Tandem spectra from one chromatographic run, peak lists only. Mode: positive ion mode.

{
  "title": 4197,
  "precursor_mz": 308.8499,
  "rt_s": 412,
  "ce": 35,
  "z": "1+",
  "peak_list": [[112.895, 1.000], [136.940, 0.069]]
}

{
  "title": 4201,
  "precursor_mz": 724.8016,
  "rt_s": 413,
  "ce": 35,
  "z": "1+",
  "peak_list": [[136.940, 1.000], [234.917, 0.810], [332.894, 0.811], [430.870, 0.083]]
}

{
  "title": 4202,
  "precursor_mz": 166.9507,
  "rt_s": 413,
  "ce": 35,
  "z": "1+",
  "peak_list": [[40.961, 0.376], [49.969, 0.145], [61.973, 0.138], [101.046, 0.130], [104.057, 0.314], [121.084, 1.000], [123.845, 0.130], [133.007, 0.136]]
}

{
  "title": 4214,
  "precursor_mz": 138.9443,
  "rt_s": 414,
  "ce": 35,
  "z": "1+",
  "peak_list": [[40.961, 1.000]]
}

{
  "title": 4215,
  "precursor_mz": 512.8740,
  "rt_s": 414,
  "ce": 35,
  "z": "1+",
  "peak_list": [[136.940, 1.000], [218.943, 0.170], [234.917, 0.338], [316.920, 0.103]]
}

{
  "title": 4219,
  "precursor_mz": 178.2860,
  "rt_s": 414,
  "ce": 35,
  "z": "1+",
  "peak_list": [[40.961, 1.000], [45.004, 0.033], [45.900, 0.034], [61.887, 0.032], [91.054, 0.066], [102.871, 0.028], [111.959, 0.030], [123.857, 0.028], [126.908, 0.029], [129.070, 0.026]]
}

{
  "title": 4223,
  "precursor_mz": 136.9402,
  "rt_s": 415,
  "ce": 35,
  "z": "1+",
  "peak_list": [[49.051, 0.896], [51.033, 0.875], [57.079, 0.925], [66.019, 1.000]]
}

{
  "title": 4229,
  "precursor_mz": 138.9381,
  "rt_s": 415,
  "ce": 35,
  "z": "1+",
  "peak_list": [[40.961, 1.000]]
}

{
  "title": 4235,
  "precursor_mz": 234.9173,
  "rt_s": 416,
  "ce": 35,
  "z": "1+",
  "peak_list": [[58.065, 0.047], [86.096, 1.000], [136.940, 0.153]]
}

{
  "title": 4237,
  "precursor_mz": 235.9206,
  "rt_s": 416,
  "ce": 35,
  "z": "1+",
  "peak_list": [[58.065, 0.041], [86.096, 1.000], [87.099, 0.064]]
}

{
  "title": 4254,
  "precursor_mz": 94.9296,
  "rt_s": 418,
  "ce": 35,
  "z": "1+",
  "peak_list": [[41.038, 0.240], [54.034, 0.678], [57.947, 0.174], [65.947, 0.200], [67.054, 0.377], [68.049, 0.613], [71.971, 0.176], [94.929, 1.000]]
}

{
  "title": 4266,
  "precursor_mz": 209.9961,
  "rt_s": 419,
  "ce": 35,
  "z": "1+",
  "peak_list": [[59.049, 0.456], [69.033, 0.419], [72.038, 0.460], [81.898, 0.453], [87.044, 1.000], [152.173, 0.495]]
}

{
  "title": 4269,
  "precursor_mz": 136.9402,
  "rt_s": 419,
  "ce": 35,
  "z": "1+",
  "peak_list": [[91.054, 0.588], [92.057, 0.705], [94.065, 1.000], [95.042, 0.284], [95.060, 0.517], [111.073, 0.305]]
}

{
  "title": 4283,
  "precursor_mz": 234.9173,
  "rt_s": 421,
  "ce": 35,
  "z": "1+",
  "peak_list": [[58.065, 0.042], [86.096, 1.000]]
}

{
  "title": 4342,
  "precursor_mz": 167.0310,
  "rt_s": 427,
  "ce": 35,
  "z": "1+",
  "peak_list": [[65.016, 0.092], [69.075, 0.090], [79.054, 0.124], [104.057, 0.287], [121.084, 1.000]]
}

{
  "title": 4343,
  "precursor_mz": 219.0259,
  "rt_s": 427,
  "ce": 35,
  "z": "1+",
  "peak_list": [[43.902, 0.609], [88.552, 0.612], [111.621, 0.609], [120.651, 0.687], [149.665, 0.658], [160.382, 0.647], [178.284, 0.675], [178.292, 1.000], [178.886, 0.715], [214.327, 0.671]]
}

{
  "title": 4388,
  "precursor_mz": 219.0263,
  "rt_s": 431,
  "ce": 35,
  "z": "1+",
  "peak_list": [[146.079, 1.000], [148.954, 0.970], [162.883, 0.937], [192.042, 0.904]]
}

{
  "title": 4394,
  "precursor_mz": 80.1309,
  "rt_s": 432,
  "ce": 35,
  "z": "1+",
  "peak_list": [[42.042, 0.078], [44.046, 0.345], [48.074, 0.050], [58.070, 0.035], [60.074, 0.271], [61.092, 0.068], [62.088, 1.000]]
}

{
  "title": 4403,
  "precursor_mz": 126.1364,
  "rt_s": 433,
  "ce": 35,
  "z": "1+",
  "peak_list": [[42.042, 0.109], [43.045, 0.103], [61.078, 0.089], [61.092, 0.082], [62.088, 0.694], [62.095, 0.336], [63.092, 1.000], [66.090, 0.076], [69.939, 0.079], [81.045, 0.148]]
}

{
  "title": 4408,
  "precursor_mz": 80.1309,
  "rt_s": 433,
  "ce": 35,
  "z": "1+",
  "peak_list": [[42.042, 0.114], [44.046, 0.380], [45.050, 0.107], [48.074, 0.062], [58.070, 0.044], [60.074, 0.248], [61.078, 0.160], [61.092, 0.066], [62.088, 1.000], [63.092, 0.505]]
}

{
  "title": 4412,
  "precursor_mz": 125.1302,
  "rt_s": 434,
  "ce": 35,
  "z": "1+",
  "peak_list": [[61.082, 0.129], [61.092, 1.000], [69.044, 0.191]]
}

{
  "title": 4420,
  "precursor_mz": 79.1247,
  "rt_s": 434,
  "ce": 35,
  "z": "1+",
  "peak_list": [[43.040, 0.078], [44.046, 0.125], [59.068, 0.070], [60.074, 0.101], [61.082, 0.395], [61.092, 1.000], [62.088, 0.177], [62.098, 0.288], [73.030, 0.050], [79.124, 0.933]]
}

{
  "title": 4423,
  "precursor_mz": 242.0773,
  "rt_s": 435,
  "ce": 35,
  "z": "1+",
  "peak_list": [[87.988, 0.199], [116.985, 0.283], [118.967, 1.000], [141.983, 0.206], [141.998, 0.232], [177.980, 0.344], [203.153, 0.235]]
}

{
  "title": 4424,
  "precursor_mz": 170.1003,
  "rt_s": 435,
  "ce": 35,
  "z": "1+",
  "peak_list": [[42.034, 0.085], [55.934, 0.075], [68.049, 0.234], [70.065, 0.256], [78.894, 0.090], [96.068, 0.103], [111.091, 0.161], [128.953, 0.102], [170.100, 1.000]]
}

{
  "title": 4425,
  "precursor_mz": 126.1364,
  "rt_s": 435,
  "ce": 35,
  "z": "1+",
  "peak_list": [[50.691, 0.078], [50.725, 0.087], [51.296, 0.070], [52.769, 0.083], [57.130, 0.073], [62.098, 0.252], [66.361, 0.076], [73.449, 0.069], [80.131, 1.000], [82.137, 0.098]]
}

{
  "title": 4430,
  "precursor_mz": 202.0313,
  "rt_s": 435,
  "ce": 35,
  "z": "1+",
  "peak_list": [[41.925, 0.764], [41.999, 0.798], [57.010, 0.735], [57.085, 1.000], [62.981, 0.857], [103.033, 0.849]]
}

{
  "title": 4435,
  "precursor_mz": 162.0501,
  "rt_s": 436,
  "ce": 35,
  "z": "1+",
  "peak_list": [[42.670, 0.025], [48.348, 0.023], [48.652, 0.023], [50.726, 0.027], [56.049, 0.027], [62.207, 0.025], [73.235, 0.026], [84.450, 0.023], [102.126, 0.026], [162.050, 1.000]]
}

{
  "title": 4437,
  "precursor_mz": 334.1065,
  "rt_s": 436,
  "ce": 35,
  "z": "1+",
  "peak_list": [[170.100, 1.000]]
}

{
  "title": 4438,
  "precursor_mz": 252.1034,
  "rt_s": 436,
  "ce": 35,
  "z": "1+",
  "peak_list": [[170.100, 1.000]]
}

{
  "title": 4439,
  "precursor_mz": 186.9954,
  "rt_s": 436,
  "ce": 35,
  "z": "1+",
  "peak_list": [[104.992, 1.000]]
}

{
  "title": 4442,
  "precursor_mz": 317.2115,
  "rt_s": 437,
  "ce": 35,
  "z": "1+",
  "peak_list": [[170.100, 1.000]]
}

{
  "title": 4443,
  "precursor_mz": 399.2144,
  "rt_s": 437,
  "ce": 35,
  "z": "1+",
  "peak_list": [[170.100, 1.000], [317.211, 0.029]]
}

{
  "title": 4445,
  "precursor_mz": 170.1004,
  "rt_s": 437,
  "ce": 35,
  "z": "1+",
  "peak_list": [[47.579, 0.567], [49.144, 0.589], [50.726, 1.000], [51.446, 0.564], [54.650, 0.572], [59.560, 0.660], [67.913, 0.565], [71.289, 0.548], [109.670, 0.559], [167.562, 0.732]]
}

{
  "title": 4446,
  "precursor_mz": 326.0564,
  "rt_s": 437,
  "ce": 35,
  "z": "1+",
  "peak_list": [[160.034, 0.023], [162.050, 1.000]]
}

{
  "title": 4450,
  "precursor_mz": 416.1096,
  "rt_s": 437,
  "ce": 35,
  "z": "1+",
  "peak_list": [[170.100, 1.000], [252.103, 0.028], [334.106, 0.040]]
}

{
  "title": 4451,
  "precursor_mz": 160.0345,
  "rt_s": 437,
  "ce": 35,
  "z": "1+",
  "peak_list": [[46.079, 0.019], [47.464, 0.020], [55.520, 0.017], [56.943, 0.019], [59.673, 0.018], [70.600, 0.017], [73.084, 0.017], [78.486, 0.018], [84.591, 0.020], [160.034, 1.000]]
}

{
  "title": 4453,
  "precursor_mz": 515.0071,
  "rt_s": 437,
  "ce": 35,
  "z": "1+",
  "peak_list": [[104.992, 1.000], [186.995, 0.722], [268.998, 0.722]]
}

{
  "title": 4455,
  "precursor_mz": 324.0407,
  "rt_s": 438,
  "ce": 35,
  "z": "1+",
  "peak_list": [[160.034, 1.000]]
}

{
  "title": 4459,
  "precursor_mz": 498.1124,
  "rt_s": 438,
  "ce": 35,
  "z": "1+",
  "peak_list": [[170.100, 1.000], [252.103, 0.041], [334.106, 0.154]]
}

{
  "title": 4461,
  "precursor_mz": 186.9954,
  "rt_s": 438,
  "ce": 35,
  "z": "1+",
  "peak_list": [[50.077, 0.135], [50.983, 0.161], [104.992, 0.804], [105.992, 0.126], [105.995, 1.000], [150.828, 0.151]]
}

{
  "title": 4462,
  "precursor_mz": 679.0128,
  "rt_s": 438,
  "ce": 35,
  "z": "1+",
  "peak_list": [[104.992, 0.677], [186.995, 0.796], [268.998, 1.000], [351.001, 0.104], [433.004, 0.312], [515.007, 0.040]]
}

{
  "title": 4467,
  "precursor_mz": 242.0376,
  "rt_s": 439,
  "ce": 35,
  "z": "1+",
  "peak_list": [[160.034, 1.000]]
}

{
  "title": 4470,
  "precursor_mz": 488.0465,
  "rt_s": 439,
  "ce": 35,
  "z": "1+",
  "peak_list": [[160.034, 1.000], [242.037, 0.037], [324.040, 0.124]]
}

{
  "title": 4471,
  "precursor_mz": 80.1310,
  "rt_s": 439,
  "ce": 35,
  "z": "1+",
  "peak_list": [[42.042, 0.084], [44.046, 0.328], [48.074, 0.066], [58.070, 0.043], [60.074, 0.255], [61.092, 0.078], [62.088, 1.000]]
}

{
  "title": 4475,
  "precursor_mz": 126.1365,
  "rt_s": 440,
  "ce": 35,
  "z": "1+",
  "peak_list": [[42.042, 0.166], [48.074, 0.104], [49.058, 0.073], [58.070, 0.077], [60.074, 0.081], [61.092, 0.362], [62.088, 1.000], [65.086, 0.149], [69.033, 0.072], [126.136, 0.147]]
}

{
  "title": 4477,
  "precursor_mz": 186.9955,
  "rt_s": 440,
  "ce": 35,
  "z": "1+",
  "peak_list": [[61.929, 0.830], [68.886, 0.920], [103.086, 1.000], [130.942, 0.851], [147.849, 0.935], [173.045, 1.000], [176.122, 0.949]]
}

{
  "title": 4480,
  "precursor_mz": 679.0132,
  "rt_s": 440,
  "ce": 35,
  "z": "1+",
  "peak_list": [[104.992, 0.908], [105.995, 0.101], [186.995, 0.917], [187.998, 0.279], [268.998, 1.000], [270.001, 0.500], [351.001, 0.095], [352.004, 0.071], [433.004, 0.179], [434.007, 0.258]]
}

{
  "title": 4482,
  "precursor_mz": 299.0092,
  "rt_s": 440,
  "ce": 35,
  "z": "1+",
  "peak_list": [[104.992, 0.027], [135.002, 1.000]]
}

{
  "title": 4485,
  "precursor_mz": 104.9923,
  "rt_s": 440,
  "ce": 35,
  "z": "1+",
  "peak_list": [[46.234, 0.274], [47.884, 0.303], [50.725, 0.280], [51.382, 0.279], [62.697, 0.273], [64.015, 1.000], [71.132, 0.272], [81.815, 0.270]]
}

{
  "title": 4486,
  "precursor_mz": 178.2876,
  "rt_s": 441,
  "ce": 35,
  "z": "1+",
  "peak_list": [[45.565, 0.180], [45.650, 0.166], [47.345, 0.164], [47.417, 0.161], [48.865, 0.161], [50.726, 0.286], [121.646, 0.161], [125.843, 0.157], [132.842, 0.151], [178.289, 1.000]]
}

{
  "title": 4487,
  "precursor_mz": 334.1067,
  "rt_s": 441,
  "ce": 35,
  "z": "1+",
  "peak_list": [[169.986, 0.352], [170.100, 1.000]]
}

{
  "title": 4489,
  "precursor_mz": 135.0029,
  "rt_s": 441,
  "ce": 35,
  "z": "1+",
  "peak_list": [[41.486, 0.394], [55.545, 0.409], [62.981, 1.000], [67.211, 0.419], [82.157, 0.423], [83.865, 0.409], [86.260, 0.489], [91.788, 0.415], [92.939, 0.526], [96.257, 0.533]]
}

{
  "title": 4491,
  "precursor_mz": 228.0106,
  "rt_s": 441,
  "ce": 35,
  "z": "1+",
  "peak_list": [[104.992, 1.000]]
}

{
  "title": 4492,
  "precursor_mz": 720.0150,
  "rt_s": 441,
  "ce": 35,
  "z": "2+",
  "peak_list": [[104.992, 0.212], [186.995, 0.561], [268.998, 1.000], [270.001, 0.053], [351.001, 0.079], [433.004, 0.357], [515.007, 0.325], [516.010, 0.036], [597.010, 0.074], [679.013, 0.052]]
}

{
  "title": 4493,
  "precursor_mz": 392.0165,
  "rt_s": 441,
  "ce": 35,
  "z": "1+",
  "peak_list": [[87.977, 0.036], [104.992, 1.000], [185.004, 0.093], [186.995, 0.546], [206.986, 0.039], [268.998, 0.205]]
}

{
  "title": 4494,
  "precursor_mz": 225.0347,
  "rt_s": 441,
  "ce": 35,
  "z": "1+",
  "peak_list": [[62.981, 0.106], [104.992, 1.000], [116.992, 0.129]]
}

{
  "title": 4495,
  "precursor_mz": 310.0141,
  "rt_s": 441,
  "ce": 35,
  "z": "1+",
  "peak_list": [[104.992, 1.000], [186.995, 0.167]]
}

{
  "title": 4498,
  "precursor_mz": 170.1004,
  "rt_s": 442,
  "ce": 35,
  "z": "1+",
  "peak_list": [[44.303, 0.171], [50.725, 0.185], [60.651, 0.172], [78.567, 0.201], [80.017, 0.184], [84.355, 0.170], [87.665, 0.207], [129.620, 0.163], [136.685, 0.167], [170.100, 1.000]]
}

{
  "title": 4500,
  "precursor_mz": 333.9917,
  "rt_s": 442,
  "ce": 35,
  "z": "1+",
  "peak_list": [[169.986, 1.000], [170.100, 0.402], [251.989, 0.023]]
}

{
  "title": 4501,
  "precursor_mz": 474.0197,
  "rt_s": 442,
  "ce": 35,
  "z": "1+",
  "peak_list": [[87.977, 0.031], [104.992, 1.000], [185.004, 0.160], [186.995, 0.648], [206.986, 0.078], [249.992, 0.023], [268.998, 0.532], [331.995, 0.039]]
}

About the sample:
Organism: Homo sapiens
MS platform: Thermo Orbitrap Fusion Lumos Tribrid
Run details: treatment: CD19 CAR T cell therapy; time: day 28 after CAR T infusion; material: bone marrow serum; method: HILIC positive; clinical group: leukemia, long-term responder to CD19 CAR T therapy; outcome: Long-term responders
Title: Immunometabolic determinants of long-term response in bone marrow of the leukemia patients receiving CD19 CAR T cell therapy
